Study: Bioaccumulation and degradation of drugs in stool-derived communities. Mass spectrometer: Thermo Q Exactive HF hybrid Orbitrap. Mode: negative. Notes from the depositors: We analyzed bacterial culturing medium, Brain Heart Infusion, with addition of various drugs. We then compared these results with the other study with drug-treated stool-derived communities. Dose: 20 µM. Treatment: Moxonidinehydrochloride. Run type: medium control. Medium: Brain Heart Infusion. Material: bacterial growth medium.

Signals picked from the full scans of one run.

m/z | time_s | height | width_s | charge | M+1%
454.183 | 92 | 5.5e5 | 5 | 1 | 23
316.107 | 92 | 4.3e5 | 7 | - | -
310.120 | 92 | 4.0e5 | 7 | 1 | 25
291.200 | 92 | 2.5e5 | 10 | - | -
305.216 | 92 | 1.4e5 | 10 | - | -
398.193 | 92 | 1.3e5 | 8 | - | -
270.066 | 93 | 4.9e5 | 7 | - | -
256.838 | 93 | 1.7e5 | 14 | - | -
179.034 | 93 | 1.6e5 | 13 | - | -
196.072 | 93 | 6.0e5 | 6 | - | -
176.082 | 93 | 2.8e5 | 8 | - | -
155.046 | 93 | 1.7e5 | 6 | - | -
181.061 | 93 | 1.2e5 | 12 | - | -
119.034 | 94 | 1.3e6 | 1 | - | -
248.023 | 94 | 4.0e5 | 6 | - | -
200.056 | 94 | 3.3e5 | 6 | - | -
277.184 | 94 | 2.4e5 | 6 | - | -
245.045 | 94 | 1.8e5 | 7 | - | -
270.110 | 94 | 1.6e5 | 5 | - | -
342.027 | 94 | 1.3e5 | 5 | - | -
189.034 | 94 | 9.7e5 | 6 | - | -
376.181 | 94 | 2.6e5 | 7 | - | -
267.010 | 94 | 1.2e5 | 13 | - | -
215.103 | 95 | 7.3e5 | 12 | 1 | 14
424.176 | 95 | 6.3e5 | 5 | 1 | 18
184.043 | 95 | 2.6e5 | 6 | - | -
286.054 | 95 | 1.3e5 | 5 | - | -
172.061 | 95 | 1.0e6 | 10 | - | -
241.191 | 95 | 4.2e5 | 4 | - | -
128.071 | 95 | 3.6e5 | 8 | - | -
214.108 | 95 | 3.6e5 | 6 | - | -
224.104 | 95 | 3.0e5 | 6 | - | -
264.088 | 95 | 2.2e5 | 4 | - | -
430.219 | 95 | 1.7e5 | 6 | - | -
460.231 | 95 | 1.4e5 | 11 | - | -
132.867 | 95 | 1.2e5 | 11 | - | -
61.987 | 96 | 7.9e5 | 9 | - | -
302.092 | 96 | 3.1e5 | 3 | - | -
470.161 | 96 | 2.4e5 | 6 | - | -
500.225 | 96 | 2.3e5 | 8 | - | -
357.080 | 96 | 2.0e5 | 6 | - | -
209.066 | 96 | 1.7e5 | 12 | - | -
348.076 | 96 | 1.5e5 | 3 | - | -
260.970 | 96 | 1.2e5 | 2 | - | -
261.079 | 97 | 3.2e5 | 4 | - | -
159.007 | 97 | 2.2e5 | 23 | - | -
457.231 | 97 | 2.0e5 | 7 | - | -
174.022 | 97 | 1.8e5 | 7 | - | -
431.161 | 97 | 1.5e5 | 5 | - | -
160.061 | 97 | 9.6e5 | 6 | - | -
177.022 | 97 | 8.9e5 | 8 | 1 | 10
101.024 | 97 | 7.8e5 | 5 | - | -
239.077 | 97 | 6.7e5 | 3 | - | -
233.028 | 97 | 4.0e5 | 5 | - | -
113.006 | 97 | 3.6e5 | 17 | - | -
253.093 | 97 | 2.9e5 | 5 | - | -
189.040 | 97 | 2.9e5 | 5 | - | -
127.000 | 97 | 2.7e5 | 13 | - | -
80.964 | 97 | 1.9e5 | 3 | - | -
314.136 | 97 | 1.9e5 | 8 | - | -
191.014 | 97 | 1.7e5 | 17 | - | -
73.029 | 97 | 1.5e5 | 7 | - | -
437.123 | 97 | 1.4e5 | 3 | - | -
292.997 | 97 | 1.3e5 | 3 | - | -
155.011 | 97 | 1.3e5 | 7 | - | -
218.960 | 97 | 7.4e5 | 5 | - | -
129.019 | 97 | 6.9e5 | 7 | - | -
236.056 | 97 | 6.0e5 | 7 | - | -
389.168 | 97 | 4.2e5 | 5 | - | -
321.109 | 97 | 3.6e5 | 5 | - | -
440.165 | 97 | 3.5e5 | 8 | - | -
478.187 | 97 | 3.3e5 | 4 | 1 | 27
414.188 | 97 | 3.1e5 | 6 | - | -
446.214 | 97 | 2.9e5 | 3 | - | -
175.061 | 97 | 2.7e5 | 11 | - | -
147.026 | 97 | 2.4e5 | 5 | - | -
187.022 | 97 | 2.3e5 | 4 | - | -
383.144 | 97 | 2.0e5 | 5 | - | -
263.104 | 97 | 1.9e5 | 6 | - | -
235.926 | 97 | 1.9e5 | 18 | - | -
286.061 | 97 | 1.6e5 | 4 | - | -
145.031 | 97 | 1.3e5 | 3 | - | -
217.013 | 97 | 1.3e5 | 5 | - | -
317.007 | 97 | 1.3e5 | 9 | - | -
152.996 | 97 | 1.3e5 | 19 | - | -
247.063 | 98 | 9.9e5 | 3 | 1 | 10
393.134 | 98 | 8.2e5 | 4 | - | -
362.149 | 98 | 6.4e5 | 5 | 1 | 21
191.001 | 98 | 4.3e5 | 5 | - | -
246.067 | 98 | 2.3e5 | 3 | - | -
347.146 | 98 | 1.9e5 | 4 | - | -
461.086 | 98 | 1.7e5 | 5 | - | -
653.352 | 98 | 1.6e5 | 3 | - | -
294.119 | 98 | 1.5e5 | 6 | - | -
139.006 | 98 | 1.4e5 | 4 | - | -
188.056 | 98 | 8.0e5 | 11 | - | -
254.089 | 98 | 7.1e5 | 4 | - | -
222.063 | 98 | 4.1e5 | 3 | - | -
522.177 | 98 | 1.8e5 | 4 | - | -
402.188 | 98 | 1.7e5 | 5 | - | -
327.078 | 98 | 1.5e5 | 5 | - | -
379.118 | 98 | 1.4e5 | 4 | - | -
277.096 | 99 | 1.2e6 | 8 | 1 | 17
61.987 | 99 | 9.0e5 | 6 | - | -
469.231 | 99 | 6.7e5 | 5 | 1 | 33
60.279 | 99 | 6.5e5 | 5 | - | -
325.081 | 99 | 4.1e5 | 5 | - | -
372.160 | 99 | 4.0e5 | 5 | - | -
197.042 | 99 | 3.9e5 | 4 | - | -
341.045 | 99 | 2.7e5 | 6 | - | -
100.003 | 99 | 2.2e5 | 5 | - | -
134.484 | 99 | 2.0e5 | 3 | - | -
133.611 | 99 | 1.7e5 | 2 | - | -
403.172 | 99 | 1.7e5 | 9 | - | -
72.992 | 99 | 1.6e5 | 2 | - | -
222.992 | 99 | 1.5e5 | 4 | - | -
342.130 | 99 | 1.3e5 | 3 | - | -
197.129 | 99 | 1.1e6 | 6 | 1 | 15
60.280 | 99 | 6.5e5 | 5 | - | -
180.052 | 99 | 4.4e5 | 4 | - | -
285.055 | 99 | 4.2e5 | 5 | - | -
181.017 | 99 | 2.9e5 | 10 | - | -
183.077 | 99 | 1.5e5 | 5 | - | -
359.136 | 99 | 1.3e5 | 4 | - | -
112.039 | 99 | 1.3e5 | 8 | - | -
242.175 | 99 | 1.2e5 | 4 | - | -
376.173 | 99 | 5.4e5 | 3 | - | -
242.117 | 99 | 5.3e5 | 5 | - | -
268.105 | 99 | 3.7e5 | 5 | - | -
505.229 | 99 | 3.3e5 | 5 | - | -
107.035 | 99 | 3.1e5 | 4 | - | -
614.287 | 99 | 2.6e5 | 4 | - | -
252.948 | 99 | 2.2e5 | 21 | - | -
339.096 | 99 | 2.0e5 | 8 | - | -
616.299 | 99 | 2.0e5 | 4 | - | -
358.162 | 99 | 1.9e5 | 4 | - | -
527.182 | 99 | 1.8e5 | 4 | - | -
120.811 | 99 | 1.6e5 | 5 | - | -
419.149 | 99 | 1.4e5 | 6 | - | -
120.814 | 99 | 1.4e5 | 4 | - | -
188.933 | 99 | 1.3e5 | 9 | - | -
382.047 | 99 | 1.3e5 | 2 | - | -
387.050 | 100 | 4.0e5 | 5 | - | -
170.023 | 100 | 3.9e5 | 4 | - | -
112.963 | 100 | 3.2e5 | 6 | - | -
167.056 | 100 | 3.0e5 | 4 | - | -
313.131 | 100 | 2.5e5 | 5 | - | -
583.172 | 100 | 1.7e5 | 3 | - | -
232.932 | 100 | 1.3e5 | 5 | - | -
327.120 | 100 | 1.3e5 | 5 | - | -
94.994 | 100 | 6.2e5 | 23 | - | -
374.172 | 100 | 3.0e5 | 7 | - | -
273.109 | 100 | 2.6e5 | 12 | - | -
395.077 | 100 | 2.3e5 | 3 | - | -
224.005 | 100 | 1.8e5 | 3 | - | -
317.088 | 100 | 1.3e5 | 3 | - | -
111.019 | 101 | 1.2e6 | 2 | - | -
220.098 | 101 | 4.9e5 | 5 | - | -
140.035 | 101 | 3.6e5 | 7 | - | -
309.107 | 101 | 3.3e5 | 7 | - | -
112.962 | 101 | 3.0e5 | 6 | - | -
135.011 | 101 | 2.8e5 | 4 | - | -
165.019 | 101 | 2.2e5 | 21 | - | -
252.088 | 101 | 2.0e5 | 12 | - | -
121.297 | 101 | 1.7e5 | 4 | - | -
285.018 | 101 | 1.7e5 | 3 | - | -
217.054 | 101 | 1.7e5 | 5 | - | -
237.007 | 101 | 2.3e5 | 6 | - | -
529.125 | 101 | 2.2e5 | 3 | - | -
373.089 | 101 | 1.9e5 | 3 | - | -
570.242 | 101 | 3.0e5 | 3 | - | -
421.093 | 101 | 2.0e5 | 4 | - | -
495.118 | 102 | 1.1e6 | 3 | 1 | 19
311.050 | 102 | 3.8e5 | 3 | - | -
299.034 | 102 | 3.2e5 | 4 | - | -
404.131 | 102 | 3.2e5 | 4 | - | -
459.174 | 102 | 3.0e5 | 2 | - | -
518.226 | 102 | 3.0e5 | 5 | - | -
379.082 | 102 | 3.0e5 | 3 | - | -
134.019 | 102 | 2.6e5 | 6 | - | -
361.089 | 102 | 2.2e5 | 3 | - | -
468.075 | 102 | 1.9e5 | 2 | - | -
329.021 | 102 | 1.8e5 | 4 | - | -
475.103 | 102 | 1.7e5 | 2 | - | -
371.071 | 102 | 1.7e5 | 4 | - | -
477.083 | 102 | 1.6e5 | 2 | - | -
542.226 | 102 | 1.5e5 | 3 | - | -
264.063 | 102 | 1.4e5 | 2 | - | -
131.090 | 102 | 1.3e5 | 10 | - | -
342.987 | 102 | 1.3e6 | 3 | 1 | 11
327.024 | 102 | 7.9e5 | 5 | - | -
60.766 | 102 | 7.5e5 | 4 | - | -
200.056 | 102 | 7.3e5 | 5 | - | -
60.765 | 102 | 5.9e5 | 4 | - | -
72.268 | 102 | 5.2e5 | 4 | - | -
341.039 | 102 | 4.3e5 | 3 | - | -
72.266 | 102 | 4.2e5 | 4 | - | -
208.061 | 102 | 4.1e5 | 8 | - | -
388.993 | 102 | 3.6e5 | 3 | - | -
471.173 | 102 | 3.2e5 | 4 | - | -
494.122 | 102 | 3.1e5 | 3 | - | -
534.294 | 102 | 2.8e5 | 5 | - | -
413.184 | 102 | 2.2e5 | 5 | - | -
504.184 | 102 | 2.2e5 | 3 | - | -
496.158 | 102 | 1.9e5 | 3 | - | -
391.136 | 102 | 1.9e5 | 3 | - | -
416.131 | 102 | 1.9e5 | 5 | - | -
302.563 | 102 | 1.8e5 | 4 | - | -
66.143 | 102 | 1.6e5 | 2 | - | -
383.990 | 102 | 1.6e5 | 3 | - | -
403.077 | 102 | 1.5e5 | 3 | - | -
400.136 | 102 | 1.3e5 | 3 | - | -
121.299 | 102 | 1.3e5 | 3 | - | -
242.000 | 102 | 1.2e5 | 2 | - | -
61.016 | 102 | 1.2e5 | 2 | - | -
69.760 | 102 | 1.2e5 | 3 | - | -
347.073 | 103 | 1.1e6 | 3 | 1 | 13
448.158 | 103 | 9.1e5 | 3 | 1 | 22
333.094 | 103 | 8.9e5 | 3 | - | -
110.024 | 103 | 7.9e5 | 4 | - | -
244.082 | 103 | 6.9e5 | 6 | - | -
339.065 | 103 | 5.8e5 | 4 | - | -
244.059 | 103 | 5.5e5 | 4 | - | -
136.028 | 103 | 4.9e5 | 4 | - | -
452.131 | 103 | 4.9e5 | 3 | 1 | 31
381.061 | 103 | 4.3e5 | 4 | - | -
152.035 | 103 | 3.8e5 | 5 | - | -
385.089 | 103 | 3.6e5 | 3 | - | -
487.133 | 103 | 2.7e5 | 2 | - | -
405.115 | 103 | 2.7e5 | 5 | - | -
288.109 | 103 | 2.6e5 | 3 | - | -
389.062 | 103 | 2.6e5 | 4 | - | -
234.956 | 103 | 2.4e5 | 3 | - | -
344.074 | 103 | 2.3e5 | 4 | - | -
360.998 | 103 | 2.1e5 | 4 | - | -
472.103 | 103 | 1.9e5 | 4 | - | -
421.068 | 103 | 1.8e5 | 3 | - | -
200.092 | 103 | 1.7e5 | 6 | - | -
232.028 | 103 | 1.4e5 | 3 | - | -
437.241 | 103 | 1.4e5 | 11 | - | -
89.265 | 103 | 1.2e5 | 4 | - | -
277.185 | 103 | 1.2e5 | 6 | - | -
379.101 | 103 | 1.2e6 | 3 | - | -
260.114 | 103 | 5.5e5 | 5 | - | -
262.039 | 103 | 5.1e5 | 6 | - | -
118.040 | 103 | 4.9e5 | 3 | - | -
489.184 | 103 | 2.4e5 | 3 | - | -
517.216 | 103 | 2.2e5 | 3 | - | -
299.016 | 103 | 2.1e5 | 7 | - | -
517.149 | 103 | 2.0e5 | 2 | - | -
572.258 | 103 | 1.5e5 | 2 | - | -
153.030 | 103 | 1.4e5 | 3 | - | -
291.083 | 103 | 1.4e5 | 3 | - | -
344.183 | 103 | 1.3e5 | 5 | - | -
518.145 | 104 | 5.9e5 | 3 | - | -
92.024 | 104 | 4.6e5 | 4 | - | -
503.200 | 104 | 3.1e5 | 4 | - | -
493.125 | 104 | 2.4e5 | 3 | - | -
507.141 | 104 | 1.7e5 | 2 | - | -
181.036 | 104 | 1.6e5 | 3 | - | -
257.114 | 104 | 1.3e5 | 7 | - | -
322.105 | 104 | 7.0e5 | 4 | - | -
386.132 | 104 | 5.6e5 | 4 | 1 | 15
451.067 | 104 | 4.5e5 | 3 | - | -
435.119 | 104 | 4.3e5 | 3 | - | -
335.111 | 104 | 3.7e5 | 3 | - | -
245.114 | 104 | 3.3e5 | 5 | - | -
113.007 | 104 | 3.3e5 | 16 | - | -
276.060 | 104 | 3.2e5 | 4 | - | -
273.146 | 104 | 3.2e5 | 6 | - | -
347.111 | 104 | 2.7e5 | 1 | - | -
402.128 | 104 | 2.3e5 | 3 | - | -
349.127 | 104 | 2.1e5 | 3 | - | -
235.082 | 104 | 1.8e5 | 5 | - | -
192.023 | 104 | 1.6e5 | 10 | - | -
133.054 | 104 | 1.5e5 | 6 | - | -
184.958 | 104 | 1.4e5 | 4 | - | -
133.023 | 104 | 1.3e5 | 6 | - | -
132.029 | 104 | 1.3e5 | 7 | - | -
128.035 | 104 | 1.2e6 | 13 | - | -
169.098 | 104 | 6.9e5 | 4 | - | -
567.196 | 104 | 6.1e5 | 3 | 1 | 27
488.179 | 104 | 3.7e5 | 3 | - | -
370.100 | 104 | 2.4e5 | 3 | - | -
292.083 | 104 | 2.1e5 | 6 | - | -
281.026 | 104 | 2.0e5 | 13 | - | -
78.023 | 105 | 1.1e6 | 4 | - | -
476.179 | 105 | 6.3e5 | 3 | 1 | 23
263.071 | 105 | 6.1e5 | 5 | - | -
354.106 | 105 | 4.4e5 | 6 | - | -
471.185 | 105 | 3.2e5 | 3 | - | -
421.135 | 105 | 3.1e5 | 2 | - | -
305.042 | 105 | 2.8e5 | 3 | - | -
299.125 | 105 | 2.4e5 | 3 | - | -
220.065 | 105 | 1.8e5 | 5 | - | -
244.131 | 105 | 1.6e5 | 6 | - | -
78.274 | 105 | 1.6e5 | 4 | - | -
404.088 | 105 | 1.4e5 | 3 | - | -
296.125 | 105 | 1.4e5 | 4 | - | -
198.088 | 105 | 1.4e6 | 4 | 1 | 16
188.002 | 105 | 1.1e6 | 4 | - | -
191.049 | 105 | 1.0e6 | 3 | - | -
148.043 | 105 | 9.3e5 | 4 | - | -
155.082 | 105 | 8.4e5 | 3 | - | -
512.157 | 105 | 7.5e5 | 3 | 1 | 25
201.088 | 105 | 5.9e5 | 5 | - | -
399.152 | 105 | 5.2e5 | 3 | - | -
298.997 | 105 | 5.1e5 | 4 | - | -
364.067 | 105 | 4.2e5 | 3 | - | -
139.051 | 105 | 4.0e5 | 4 | - | -
411.153 | 105 | 3.5e5 | 3 | - | -
317.978 | 105 | 3.5e5 | 4 | - | -
141.019 | 105 | 3.5e5 | 5 | - | -
200.069 | 105 | 3.1e5 | 3 | - | -
263.104 | 105 | 2.5e5 | 3 | - | -
358.199 | 105 | 2.4e5 | 5 | - | -
204.981 | 105 | 2.3e5 | 4 | - | -
453.072 | 105 | 2.3e5 | 2 | - | -
201.033 | 105 | 2.3e5 | 3 | - | -
373.123 | 105 | 2.0e5 | 4 | - | -
310.998 | 105 | 1.8e5 | 4 | - | -
107.035 | 105 | 1.8e5 | 3 | - | -
617.230 | 105 | 1.7e5 | 6 | - | -
433.134 | 105 | 1.7e5 | 3 | - | -
116.542 | 105 | 1.7e5 | 3 | - | -
313.013 | 105 | 1.7e5 | 4 | - | -
413.168 | 105 | 1.6e5 | 3 | - | -
305.067 | 105 | 1.6e5 | 3 | - | -
181.061 | 105 | 1.6e5 | 3 | - | -
78.275 | 105 | 1.6e5 | 5 | - | -
381.019 | 105 | 1.3e5 | 6 | - | -
130.992 | 105 | 1.3e5 | 6 | - | -
173.926 | 105 | 1.3e5 | 6 | - | -
72.992 | 105 | 1.3e5 | 6 | - | -
116.544 | 105 | 1.3e5 | 3 | - | -
281.088 | 106 | 1.4e6 | 6 | 1 | 13
541.173 | 106 | 1.3e6 | 3 | 1 | 24
68.995 | 106 | 1.1e6 | 15 | - | -
329.135 | 106 | 6.1e5 | 4 | - | -
458.146 | 106 | 5.6e5 | 3 | - | -
136.991 | 106 | 5.5e5 | 5 | - | -
383.132 | 106 | 5.4e5 | 6 | - | -
167.082 | 106 | 4.2e5 | 4 | - | -
408.116 | 106 | 3.9e5 | 5 | - | -
267.060 | 106 | 3.4e5 | 4 | - | -
474.094 | 106 | 3.4e5 | 3 | - | -
300.157 | 106 | 3.3e5 | 5 | - | -
412.020 | 106 | 2.7e5 | 5 | - | -
127.050 | 106 | 2.4e5 | 3 | - | -
146.045 | 106 | 2.3e5 | 8 | - | -
313.651 | 106 | 2.0e5 | 2 | - | -
350.051 | 106 | 1.7e5 | 3 | - | -
212.069 | 106 | 1.7e5 | 4 | - | -
317.007 | 106 | 1.6e5 | 5 | - | -
413.025 | 106 | 1.5e5 | 6 | - | -
407.017 | 106 | 1.5e5 | 4 | - | -
313.032 | 106 | 1.5e5 | 16 | - | -
291.200 | 106 | 1.4e5 | 4 | - | -
115.003 | 106 | 1.3e5 | 3 | - | -
79.956 | 106 | 1.3e5 | 3 | - | -
61.987 | 106 | 7.7e5 | 5 | - | -
366.014 | 106 | 7.1e5 | 5 | - | -
411.225 | 106 | 5.0e5 | 6 | - | -
540.176 | 106 | 3.6e5 | 3 | - | -
490.194 | 106 | 2.7e5 | 3 | - | -
475.159 | 106 | 2.5e5 | 3 | - | -
174.023 | 106 | 1.9e5 | 3 | - | -
269.115 | 106 | 1.8e5 | 4 | - | -
192.033 | 106 | 1.7e5 | 4 | - | -
310.551 | 106 | 1.6e5 | 3 | - | -
187.018 | 106 | 1.5e5 | 4 | - | -
297.055 | 106 | 1.4e5 | 3 | - | -
247.039 | 106 | 1.4e5 | 3 | - | -
520.089 | 106 | 1.4e5 | 3 | - | -
267.010 | 106 | 1.4e5 | 3 | - | -
243.135 | 106 | 1.4e5 | 2 | - | -
190.017 | 106 | 1.4e5 | 13 | - | -
291.099 | 107 | 9.6e5 | 2 | - | -
321.109 | 107 | 8.6e5 | 3 | - | -
526.227 | 107 | 3.8e5 | 3 | - | -
190.072 | 107 | 2.1e5 | 3 | - | -
328.152 | 107 | 1.9e5 | 8 | - | -
595.285 | 107 | 1.9e5 | 3 | - | -
425.143 | 107 | 1.4e5 | 4 | - | -
167.001 | 107 | 1.4e5 | 2 | - | -
382.162 | 107 | 1.3e5 | 3 | - | -
385.173 | 107 | 1.2e5 | 2 | - | -
358.145 | 107 | 3.5e5 | 5 | 1 | 32
328.188 | 107 | 8.7e5 | 6 | 1 | 20
290.115 | 107 | 6.6e5 | 3 | 1 | 17
362.092 | 107 | 4.8e5 | 5 | - | -
349.076 | 107 | 2.8e5 | 5 | - | -
141.019 | 107 | 2.8e5 | 2 | - | -
188.933 | 107 | 1.3e5 | 9 | - | -
87.008 | 108 | 6.3e5 | 2 | - | -
336.120 | 108 | 2.3e5 | 3 | - | -
453.211 | 108 | 1.8e5 | 3 | - | -
378.124 | 108 | 1.5e5 | 2 | - | -
369.140 | 108 | 1.3e5 | 3 | - | -
75.008 | 108 | 6.1e5 | 2 | - | -
